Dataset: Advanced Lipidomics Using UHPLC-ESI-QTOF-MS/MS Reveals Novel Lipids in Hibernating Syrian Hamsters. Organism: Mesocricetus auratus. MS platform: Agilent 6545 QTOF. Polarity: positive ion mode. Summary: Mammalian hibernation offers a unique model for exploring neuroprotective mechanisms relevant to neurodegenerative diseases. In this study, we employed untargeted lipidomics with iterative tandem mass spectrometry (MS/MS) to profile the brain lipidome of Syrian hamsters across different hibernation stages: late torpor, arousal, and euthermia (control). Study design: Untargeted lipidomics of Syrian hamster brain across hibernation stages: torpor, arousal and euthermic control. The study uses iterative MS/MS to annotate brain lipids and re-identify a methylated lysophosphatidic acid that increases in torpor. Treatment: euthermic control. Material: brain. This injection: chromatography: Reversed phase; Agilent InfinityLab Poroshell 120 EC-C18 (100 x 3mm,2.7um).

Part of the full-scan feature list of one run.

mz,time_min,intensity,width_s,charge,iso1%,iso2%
178.125,6.23,1.2e3,16,-,-,-
815.481,6.23,1.1e3,6,1,59,-
531.408,6.25,4.3e3,28,1,32,-
793.498,6.25,2.3e3,7,1,55,-
771.517,6.25,2.0e3,7,1,48,-
553.389,6.25,1.4e3,24,1,41,-
824.542,6.25,1.0e3,11,1,57,-
702.548,6.25,7.6e2,5,-,-,-
850.594,6.25,7.3e2,8,-,-,-
808.513,6.26,5.6e3,14,-,-,-
810.560,6.26,1.2e3,12,-,-,-
802.594,6.28,1.6e3,24,-,-,-
826.593,6.28,1.4e3,13,1,47,-
852.476,6.28,1.0e3,12,1,50,-
832.546,6.28,7.6e2,10,-,-,-
748.528,6.30,2.4e3,8,1,45,-
804.554,6.31,6.4e3,9,1,53,18
383.330,6.31,4.9e3,6,1,32,-
830.495,6.31,1.5e3,14,1,49,-
880.489,6.31,1.1e3,6,1,59,-
879.494,6.31,8.2e2,18,-,-,-
856.509,6.33,1.9e3,20,1,61,87
754.537,6.35,1.1e3,8,1,77,-
788.584,6.35,7.8e2,18,-,-,-
819.513,6.36,1.5e3,7,1,47,-
797.533,6.36,1.1e3,8,1,55,-
878.492,6.36,1.0e3,16,-,-,-
717.575,6.36,8.1e2,8,-,-,-
900.474,6.36,7.4e2,17,-,-,-
726.587,6.38,6.0e3,6,1,47,17
766.580,6.38,5.0e3,6,1,50,14
868.518,6.38,3.1e3,6,1,48,16
814.559,6.38,1.4e3,8,1,54,-
912.621,6.38,1.1e3,5,1,66,-
950.518,6.38,8.7e2,5,1,57,-
573.463,6.38,8.6e2,142,-,-,-
876.550,6.40,9.9e2,7,1,62,-
164.128,6.41,1.7e3,386,-,-,-
764.521,6.41,1.5e3,9,1,60,-
699.551,6.41,1.1e3,29,1,57,-
565.432,6.41,8.6e2,24,-,-,-
101.107,6.43,1.6e3,229,-,-,-
806.494,6.43,1.4e3,14,1,58,-
721.585,6.45,4.9e3,7,1,48,16
784.511,6.45,4.3e3,14,1,48,-
494.566,6.45,2.9e3,22,1,39,-
190.942,6.45,2.4e3,254,-,-,-
743.567,6.45,7.7e2,8,-,-,-
828.475,6.45,7.0e2,18,-,-,-
762.507,6.46,3.7e3,7,1,46,-
130.159,6.50,5.6e3,327,-,-,-
601.518,6.50,2.1e3,9,1,50,-
760.512,6.50,1.4e3,19,1,45,-
730.537,6.51,3.2e3,18,1,47,-
1209.781,6.51,1.1e3,6,1,69,-
793.551,6.51,1.1e3,8,1,77,-
178.125,6.51,8.9e2,15,-,-,-
752.523,6.51,8.6e2,8,1,51,-
795.515,6.51,8.1e2,7,-,-,-
790.559,6.51,6.9e2,4,-,-,-
955.491,6.53,1.5e3,8,2,98,-
977.473,6.53,1.0e3,14,2,100,-
1231.764,6.53,9.9e2,6,1,62,-
812.523,6.55,6.3e3,8,1,52,17
239.149,6.55,3.5e3,292,1,13,-
657.235,6.55,2.9e3,7,1,29,-
842.590,6.55,2.4e3,8,1,48,24
966.481,6.55,1.3e3,8,2,87,-
689.556,6.55,1.2e3,8,1,65,39
339.289,6.55,1.1e3,8,-,-,-
252.124,6.56,6.9e2,37,-,-,-
832.506,6.58,1.1e3,25,-,-,-
133.086,6.58,8.7e2,17,-,-,-
810.527,6.60,4.2e3,19,1,47,-
739.519,6.60,3.7e3,13,1,51,17
613.518,6.60,2.7e3,7,1,46,-
895.530,6.60,1.2e3,7,1,64,-
698.499,6.60,1.1e3,6,-,-,-
800.543,6.60,1.0e3,8,1,55,-
873.548,6.60,9.9e2,6,-,-,-
601.473,6.60,7.5e2,66,-,-,-
854.492,6.60,7.1e2,17,-,-,-
659.516,6.61,1.6e3,9,1,44,-
782.538,6.61,1.4e3,7,1,70,-
566.550,6.61,8.4e2,6,-,-,-
692.524,6.61,7.6e2,8,-,-,-
852.524,6.63,6.3e3,7,1,49,19
710.592,6.63,5.7e3,6,1,45,18
808.559,6.63,5.3e3,8,1,49,-
934.526,6.63,1.6e3,7,1,57,-
790.547,6.63,1.1e3,9,-,-,-
1040.471,6.63,1.0e3,6,1,44,-
770.612,6.63,8.6e2,7,-,-,-
685.530,6.65,1.7e3,7,1,43,-
649.458,6.65,6.8e2,4,-,-,-
804.553,6.66,3.8e3,8,1,48,18
585.523,6.66,8.3e2,7,-,-,-
124.112,6.68,1.7e3,57,-,-,-
443.399,6.68,1.4e3,7,-,-,-
826.593,6.70,1.4e3,9,1,49,-
782.473,6.70,8.8e2,4,-,-,-
738.507,6.71,6.5e3,8,-,-,-
760.502,6.71,1.4e3,8,1,61,-
131.162,6.71,9.1e2,206,-,-,-
202.962,6.71,7.9e2,37,-,-,-
792.553,6.73,2.0e3,9,-,-,-
600.470,6.73,1.7e3,70,-,-,-
728.523,6.73,9.1e2,7,1,45,-
769.549,6.73,8.8e2,8,1,73,-
866.590,6.75,9.9e2,7,-,-,-
611.539,6.76,8.3e2,8,1,53,-
389.259,6.76,7.0e2,198,-,-,-
788.522,6.78,5.5e3,8,1,45,-
103.131,6.78,2.3e3,173,-,-,-
445.378,6.78,9.1e2,23,-,-,-
833.513,6.80,1.6e3,8,-,-,-
551.503,6.81,4.1e3,6,1,35,-
138.128,6.81,2.2e3,173,-,-,-
824.544,6.81,1.3e3,7,1,59,-
767.540,6.81,9.7e2,7,-,-,-
855.496,6.81,8.2e2,7,-,-,-
718.538,6.83,1.9e3,11,1,39,-
762.506,6.85,2.5e3,7,1,44,-
824.580,6.85,1.0e3,6,1,50,-
155.154,6.85,9.5e2,148,-,-,-
202.217,6.85,7.8e2,148,-,-,-
129.109,6.85,7.4e2,49,-,-,-
400.343,6.85,7.1e2,38,-,-,-
754.618,6.88,8.3e2,14,1,54,-
171.156,6.90,8.0e2,31,-,-,-
178.124,6.91,1.1e3,14,-,-,-
822.528,6.91,9.6e2,19,1,51,-
862.626,6.91,6.9e2,8,-,-,-
880.585,6.93,1.6e3,8,1,53,-
468.440,6.95,9.4e2,6,-,-,-
859.530,6.96,4.6e3,9,1,51,19
881.512,6.96,2.6e3,10,1,50,20
928.590,6.98,1.4e3,8,1,77,-
558.425,6.98,9.1e2,279,-,-,-
651.535,7.00,6.3e3,7,1,47,14
933.546,7.00,3.1e3,7,1,59,19
911.564,7.00,3.1e3,6,1,49,20
427.379,7.00,2.3e3,7,-,-,-
768.553,7.00,1.8e3,8,1,68,-
955.528,7.00,1.8e3,6,1,54,-
790.536,7.00,1.4e3,8,1,39,-
428.380,7.00,1.1e3,9,-,-,-
485.434,7.00,7.4e2,13,-,-,-
782.533,7.01,1.2e3,6,1,55,-
787.528,7.01,8.5e2,41,-,-,-
850.605,7.03,9.3e2,7,1,56,-
764.522,7.05,2.6e3,8,1,45,-
497.466,7.06,7.8e2,26,-,-,-
752.601,7.08,1.5e3,7,1,53,-
854.541,7.08,9.1e2,7,1,51,-
116.144,7.08,8.9e2,75,-,-,-
846.564,7.08,7.2e2,6,-,-,-
551.503,7.10,4.2e3,7,1,49,14
730.619,7.10,3.8e3,7,1,56,14
745.500,7.10,1.2e3,7,1,57,-
810.571,7.10,1.0e3,6,1,40,-
767.480,7.10,7.3e2,5,-,-,-
210.113,7.10,7.1e2,46,-,-,-
730.537,7.11,2.5e3,18,1,41,-
400.292,7.11,7.4e2,172,-,-,-
644.494,7.13,2.1e3,14,1,46,15
839.541,7.13,1.1e3,7,-,-,-
532.469,7.13,9.5e2,9,1,54,-
806.532,7.13,7.9e2,6,-,-,-
568.541,7.15,4.9e3,9,1,37,9
603.534,7.15,4.5e3,8,1,41,15
198.185,7.15,1.7e3,219,-,-,-
885.545,7.15,1.6e3,8,1,70,-
492.477,7.15,1.1e3,10,-,-,-
907.527,7.15,9.4e2,10,1,57,-
863.562,7.15,6.9e2,8,1,81,-
510.488,7.16,1.5e3,12,-,-,-
784.552,7.16,8.7e2,5,-,-,-
762.507,7.16,7.8e2,7,-,-,-
372.320,7.20,7.4e2,51,-,-,-
713.567,7.21,2.0e3,17,1,45,-
445.370,7.21,1.5e3,7,1,35,-
699.550,7.21,9.9e2,22,-,-,-
693.576,7.21,7.3e2,9,-,-,-
947.501,7.21,7.2e2,7,-,-,-
788.596,7.21,7.0e2,9,-,-,-
457.321,7.23,6.5e3,18,1,33,-
761.627,7.23,4.4e3,6,1,48,-
1013.531,7.23,4.0e3,7,1,60,20
1119.474,7.23,3.0e3,7,1,60,26
814.606,7.23,3.0e3,7,1,57,21
793.496,7.23,2.2e3,9,1,53,-
914.638,7.23,1.8e3,7,1,61,-
953.509,7.23,1.4e3,7,1,67,-
667.528,7.23,1.4e3,6,1,68,-
802.605,7.23,1.3e3,7,1,80,-
740.556,7.23,1.3e3,8,1,67,-
1016.506,7.23,1.1e3,6,1,61,-
1029.519,7.23,1.1e3,5,1,61,-
1039.525,7.23,1.1e3,5,-,-,-
416.276,7.23,8.3e2,14,-,-,-
445.306,7.23,8.0e2,21,-,-,-
741.530,7.23,7.7e2,12,-,-,-
856.585,7.25,6.6e3,7,1,53,-
794.569,7.25,4.7e3,7,1,51,17
744.554,7.25,3.9e3,8,1,47,24
973.516,7.25,2.9e3,8,1,47,20
672.538,7.25,1.9e3,14,1,45,-
852.620,7.25,1.5e3,7,1,60,-
989.487,7.25,1.2e3,7,-,-,-
583.324,7.25,9.8e2,7,-,-,-
700.556,7.25,7.9e2,9,-,-,-
1035.512,7.25,7.3e2,4,-,-,-
854.602,7.25,7.1e2,8,-,-,-
832.584,7.26,4.8e3,9,-,-,-
881.604,7.26,3.8e3,9,-,-,-
749.532,7.26,2.5e3,8,1,59,-
776.578,7.26,2.1e3,11,1,53,-
826.604,7.26,1.2e3,10,1,61,-
868.616,7.26,1.0e3,7,1,56,-
834.590,7.26,9.8e2,4,-,-,-
1095.533,7.26,8.9e2,5,-,-,-
341.303,7.26,6.9e2,14,-,-,-
878.601,7.28,4.0e3,9,1,55,-
437.352,7.28,3.7e3,17,-,-,-
812.543,7.28,3.5e3,10,1,46,35
925.519,7.28,2.8e3,7,1,56,24
820.551,7.28,1.2e3,6,-,-,-
823.558,7.28,1.2e3,10,-,-,-
1360.788,7.28,1.2e3,4,2,108,-
798.566,7.28,1.0e3,6,-,-,-
841.576,7.28,8.4e2,7,-,-,-
1371.274,7.28,8.2e2,4,2,122,-
459.325,7.28,8.0e2,14,-,-,-
740.523,7.28,7.9e2,6,-,-,-
743.541,7.28,7.1e2,10,-,-,-
620.467,7.30,2.8e3,6,1,46,-
381.316,7.30,2.7e3,10,1,27,-
845.530,7.30,2.2e3,6,-,-,-
842.531,7.30,1.5e3,6,1,51,-
184.073,7.30,1.4e3,11,-,-,-
1334.776,7.30,1.0e3,6,2,150,-
803.568,7.30,1.0e3,5,-,-,-
1356.758,7.30,8.3e2,5,2,132,-
651.534,7.31,4.5e3,11,1,53,30
874.498,7.31,2.7e3,11,1,64,27
444.308,7.31,2.7e3,16,-,-,-
415.274,7.31,2.7e3,16,-,-,-
343.296,7.31,2.0e3,71,-,-,-
718.539,7.31,1.5e3,9,1,47,-
788.524,7.31,1.3e3,7,1,56,-
1345.766,7.31,1.1e3,4,2,124,-
784.573,7.31,8.5e2,14,-,-,-
471.322,7.31,8.4e2,9,-,-,-
1324.786,7.31,7.9e2,4,-,-,-
516.425,7.31,7.2e2,10,-,-,-
742.582,7.33,6.1e3,9,1,55,-
728.520,7.33,5.2e3,10,1,49,-
724.571,7.33,4.5e3,8,-,-,-
383.331,7.33,3.9e3,10,1,33,-
430.292,7.33,2.2e3,17,-,-,-
385.346,7.33,1.9e3,10,1,34,-
1694.058,7.33,1.9e3,9,1,120,54
822.565,7.33,1.8e3,8,-,-,-
780.548,7.33,9.8e2,10,-,-,-
946.661,7.33,9.4e2,6,1,55,-
564.430,7.33,8.1e2,17,-,-,-
383.269,7.33,7.7e2,16,-,-,-
880.615,7.35,3.0e3,9,-,-,-
544.457,7.35,2.3e3,14,1,42,-
1309.265,7.35,1.6e3,8,2,151,-
1320.257,7.35,1.5e3,9,2,118,-
804.598,7.35,1.3e3,9,1,64,-
1298.273,7.35,1.0e3,8,2,134,-
625.516,7.35,1.0e3,13,-,-,-
1261.767,7.35,8.9e2,4,-,-,-
1342.239,7.35,8.5e2,9,2,147,-
938.662,7.35,8.0e2,8,-,-,-
916.579,7.35,7.1e2,18,-,-,-
1621.047,7.35,7.1e2,6,-,-,-
1672.077,7.36,5.0e3,8,1,109,53
782.569,7.36,4.0e3,11,-,-,-
834.567,7.36,2.7e3,5,1,60,-
1598.062,7.36,1.5e3,7,1,99,61
716.554,7.36,1.1e3,19,-,-,-
902.646,7.36,1.0e3,21,-,-,-
1331.249,7.36,9.6e2,11,2,143,-
943.485,7.36,8.4e2,19,-,-,-
897.481,7.36,6.9e2,10,-,-,-
984.492,7.38,4.1e3,21,1,55,-
820.581,7.38,2.1e3,10,1,56,-
694.562,7.38,1.8e3,7,1,55,-
770.570,7.38,1.5e3,9,1,69,-
1090.437,7.38,1.4e3,19,1,63,-
717.573,7.38,1.2e3,14,1,40,-
686.556,7.38,1.2e3,15,-,-,-
641.514,7.38,9.5e2,12,1,65,-
666.603,7.38,9.2e2,26,-,-,-
676.550,7.38,8.9e2,5,-,-,-
1272.258,7.38,8.4e2,5,2,119,-
735.587,7.40,4.8e3,7,1,64,15
828.474,7.40,2.5e3,15,1,46,-
1000.474,7.40,1.0e3,20,-,-,-
590.598,7.40,8.4e2,30,-,-,-
659.517,7.40,8.3e2,44,-,-,-
1305.747,7.40,7.6e2,4,1,56,-
987.472,7.40,7.1e2,18,-,-,-
682.557,7.41,3.2e3,8,1,48,23
818.601,7.41,1.4e3,9,1,62,-
624.502,7.41,1.3e3,10,-,-,-
1642.104,7.41,1.2e3,8,1,88,52
896.479,7.41,1.0e3,25,-,-,-
910.477,7.41,1.0e3,17,1,54,-
944.480,7.41,9.6e2,19,-,-,-
665.443,7.41,7.3e2,4,-,-,-
940.653,7.43,2.3e3,8,1,56,-
986.496,7.43,8.8e2,19,-,-,-
1294.268,7.43,7.8e2,7,1,105,-
880.650,7.43,7.7e2,8,-,-,-
738.526,7.43,6.9e2,7,-,-,-
558.485,7.45,4.8e3,7,1,34,-
1612.129,7.45,3.1e3,7,1,131,60
974.509,7.45,1.2e3,7,1,44,-
805.611,7.45,1.0e3,9,-,-,-
1016.496,7.45,8.4e2,8,1,71,-
988.496,7.45,8.2e2,33,-,-,-
196.181,7.45,7.9e2,106,-,-,-
1306.261,7.45,7.1e2,12,-,-,-
844.525,7.46,6.2e3,8,1,58,23
913.528,7.46,2.2e3,8,1,54,-
865.522,7.46,2.2e3,9,1,58,-
868.543,7.46,1.0e3,9,1,63,-
912.560,7.46,7.6e2,7,-,-,-
1001.477,7.46,7.3e2,17,-,-,-
312.362,7.46,7.1e2,22,-,-,-
603.534,7.48,4.9e3,14,1,40,10
936.549,7.48,2.1e3,8,1,49,-
886.513,7.48,1.6e3,9,1,47,30
965.485,7.48,7.8e2,22,-,-,-
1596.894,7.50,7.5e2,5,1,92,-
772.524,7.51,1.3e3,22,1,64,-
797.529,7.51,1.2e3,16,1,58,-
920.612,7.51,1.1e3,9,1,50,-
863.558,7.51,8.1e2,7,-,-,-
1538.114,7.53,1.4e3,7,1,96,44
746.512,7.53,1.4e3,7,1,42,-
668.571,7.53,9.8e2,8,-,-,-
178.124,7.53,8.8e2,16,-,-,-
250.144,7.53,7.9e2,300,-,-,-
171.156,7.53,7.6e2,8,-,-,-
669.575,7.53,7.4e2,11,-,-,-
831.604,7.53,7.4e2,9,-,-,-
850.606,7.55,3.5e3,8,1,56,-
1235.843,7.55,3.1e3,9,1,88,41
799.547,7.55,1.7e3,7,1,60,-
816.573,7.55,1.6e3,7,1,55,-
1194.815,7.55,1.4e3,7,1,69,-
822.533,7.55,1.1e3,6,-,-,-
843.511,7.55,8.7e2,6,-,-,-
857.600,7.56,4.1e3,10,-,-,-
839.514,7.56,1.8e3,18,-,-,-
787.643,7.56,1.5e3,13,-,-,-
542.514,7.56,1.4e3,9,-,-,-
585.482,7.56,1.3e3,25,-,-,-
1464.098,7.56,1.3e3,7,1,104,41
793.560,7.56,8.4e2,10,-,-,-
881.601,7.56,7.2e2,7,-,-,-
770.509,7.58,3.8e3,14,1,48,-
942.482,7.58,1.2e3,21,-,-,-
936.492,7.58,1.2e3,19,1,61,-
755.039,7.58,1.0e3,6,-,-,-
741.595,7.58,8.1e2,33,-,-,-
133.086,7.58,6.9e2,6,-,-,-
832.508,7.60,5.2e3,21,1,53,-
854.489,7.60,2.9e3,19,1,45,-
719.593,7.60,2.6e3,10,1,61,22
757.547,7.60,1.7e3,15,-,-,-
421.360,7.60,6.9e2,107,-,-,-
779.569,7.61,1.1e3,10,-,-,-
847.601,7.61,1.1e3,19,-,-,-
399.356,7.61,9.5e2,121,-,-,-
844.618,7.63,4.6e3,9,1,45,-
182.165,7.63,1.0e3,109,-,-,-
906.633,7.63,8.1e2,8,1,71,-
756.542,7.65,6.4e3,14,-,-,-
862.537,7.65,5.1e3,10,1,52,16
922.664,7.65,1.4e3,7,1,48,-
884.520,7.65,1.1e3,9,-,-,-
1518.048,7.65,8.2e2,4,1,99,-
898.607,7.66,2.7e3,7,1,65,-
736.575,7.66,2.6e3,14,-,-,-
1496.066,7.66,2.1e3,8,1,94,56
850.476,7.66,1.9e3,10,1,59,-
846.598,7.66,1.8e3,20,-,-,-
870.539,7.66,1.6e3,11,1,66,-
916.483,7.66,1.2e3,9,1,58,-
1622.039,7.66,1.1e3,10,1,76,62
893.465,7.66,1.1e3,11,1,59,-
852.618,7.66,9.8e2,15,-,-,-
824.460,7.66,9.4e2,7,-,-,-
